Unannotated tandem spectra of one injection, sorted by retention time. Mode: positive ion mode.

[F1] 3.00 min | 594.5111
133.1022 4
261.2281 3
279.2290 10
291.2394 5
391.3635 7
405.3834 11
419.3817 3
435.3460 4
449.3587 7
505.4364 6
523.4452 21
541.4412 6
541.4570 3
541.4706 5
541.4877 3
559.4701 100
577.4799 55
594.5038 20

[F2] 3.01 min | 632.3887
59.0611 24
88.1141 58
196.0305 57
382.1726 100
435.1611 64

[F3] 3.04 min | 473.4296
59.0636 68
128.9597 21
413.2553 100

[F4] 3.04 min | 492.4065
102.1280 20
102.1347 15
177.1297 6
251.0446 54
307.0955 4
307.1132 15
363.1733 100
399.0559 22
419.2142 9
419.2281 58
419.2498 14
427.1224 5
475.1845 5
475.2894 84
475.3153 47
492.4133 30

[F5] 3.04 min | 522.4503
86.0962 19
132.1409 23
132.1519 12
184.0730 34
184.0823 55
469.3966 33
487.4082 50
487.4321 56
504.4092 17
505.4294 100
505.4600 46

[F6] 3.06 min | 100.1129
55.0571 85
58.0686 3
59.0582 6
83.0875 69
100.1141 100

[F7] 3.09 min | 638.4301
59.0654 18
59.0775 11
525.1854 5
526.1804 8
581.2411 8
582.2244 26
582.2531 5
582.2981 11
593.3525 3
621.3130 70
638.4300 100

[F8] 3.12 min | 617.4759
337.2346 12
499.1690 2
558.1644 2
599.4510 1
617.4777 100

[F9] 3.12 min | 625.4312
165.0926 3
281.0949 1
432.3930 2
609.1588 1
625.4277 100

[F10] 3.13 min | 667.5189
219.1728 1
309.2120 29
323.2269 28
327.2038 1
365.2489 1
383.2444 8
607.4978 18
607.5383 2
667.5206 100

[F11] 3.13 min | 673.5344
329.2431 100
367.2814 16
389.2626 7
613.5009 4
673.5383 49

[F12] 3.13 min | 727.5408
309.2085 21
323.2260 10
383.2523 11
443.2700 20
607.5042 14
667.5212 100
727.5406 12

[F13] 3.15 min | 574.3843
86.0987 2
104.1055 1
146.9809 2
277.2119 2
369.3199 2
369.3396 4
388.9672 2
400.9862 4
463.0081 2
479.0376 4
515.3101 46
539.0662 4
539.0927 1
557.4495 5
574.3834 100

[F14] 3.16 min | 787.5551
309.2156 24
383.2362 2
383.2503 12
401.2570 6
443.2665 100
443.3333 3
443.3570 4
635.4781 6
653.4998 7
667.5089 2
667.5320 6
727.5433 48
787.5565 94

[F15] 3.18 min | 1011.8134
309.2122 9
383.2526 2
635.5009 2
653.5012 4
667.5192 98
727.5405 11
951.7135 4
951.7676 3
1011.8127 100

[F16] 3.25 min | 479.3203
59.0664 22
88.1148 61
89.1150 10
358.9452 12
358.9746 12
419.2241 37
419.2407 12
479.3224 100

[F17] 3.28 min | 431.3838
84.0837 9
88.1131 9
105.0724 10
165.0884 41
244.1918 13
371.2270 18
431.3810 100

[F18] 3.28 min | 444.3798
59.0635 12
59.0724 4
185.1154 9
193.1964 10
217.9626 12
235.9733 11
255.1201 11
295.1945 8
310.2123 24
315.1858 37
324.2316 41
355.0662 9
363.2980 13
384.2175 9
399.2354 5
399.2458 21
427.3010 5
444.3741 100

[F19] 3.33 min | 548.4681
119.0845 25
123.1221 3
133.0634 7
135.1159 2
157.0980 2
235.1578 8
251.2024 19
263.1317 9
279.2313 24
307.1154 9
397.1968 9
397.2137 3
411.1724 12
503.4039 3
513.4316 5
531.2769 100
531.4110 5
531.4487 20
548.4678 57

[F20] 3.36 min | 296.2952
57.0736 12
59.0645 8
84.0795 4
87.0469 7
121.0276 9
149.0237 87
153.0688 2
157.0955 7
166.0037 22
177.0716 5
195.0652 11
197.1306 11
205.0993 17
240.0797 9
240.0890 3
254.1441 9
279.1460 10
279.1808 51
296.2949 100

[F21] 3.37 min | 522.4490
83.0879 4
132.1375 19
184.0676 43
469.4010 41
487.4095 83
505.4335 100

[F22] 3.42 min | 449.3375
59.0634 71
389.0115 5
393.0710 6
449.3400 100

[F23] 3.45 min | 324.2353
69.0721 6
112.0779 26
123.1179 2
146.0658 24
201.0393 7
223.1178 4
324.2360 100

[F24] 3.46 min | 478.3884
88.1138 100
281.0491 12
355.0692 5

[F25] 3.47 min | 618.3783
88.1150 100
559.1840 40
618.3723 21

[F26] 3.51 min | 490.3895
55.0625 2
83.0879 8
88.1118 4
100.1134 80
391.2838 6
473.3137 2
490.3937 100

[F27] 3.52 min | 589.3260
59.0642 20
416.0290 17
477.9879 9
478.0056 9
496.9928 19
545.1897 5
572.4935 15
589.3274 100

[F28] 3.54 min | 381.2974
154.9334 9
172.9432 15
232.9701 6
261.0308 5
276.9796 4
276.9949 2
320.9914 2
381.3017 100

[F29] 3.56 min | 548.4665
107.0870 8
119.0877 38
133.0654 5
135.1165 16
151.1463 17
177.1271 3
204.9853 6
251.2027 49
266.9984 29
279.2352 22
305.2424 7
355.0606 15
397.2118 20
411.1876 12
495.4140 18
513.4373 22
515.1240 23
531.1440 18
531.1676 23
531.2725 79
531.4225 47
531.4567 26
548.4634 100

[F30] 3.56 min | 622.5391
124.9983 14
149.0282 3
184.0739 100
279.2440 7
559.4509 22
559.4919 19
587.4960 8
622.5308 91

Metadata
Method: positive ion mode
Run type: pooled QC
Data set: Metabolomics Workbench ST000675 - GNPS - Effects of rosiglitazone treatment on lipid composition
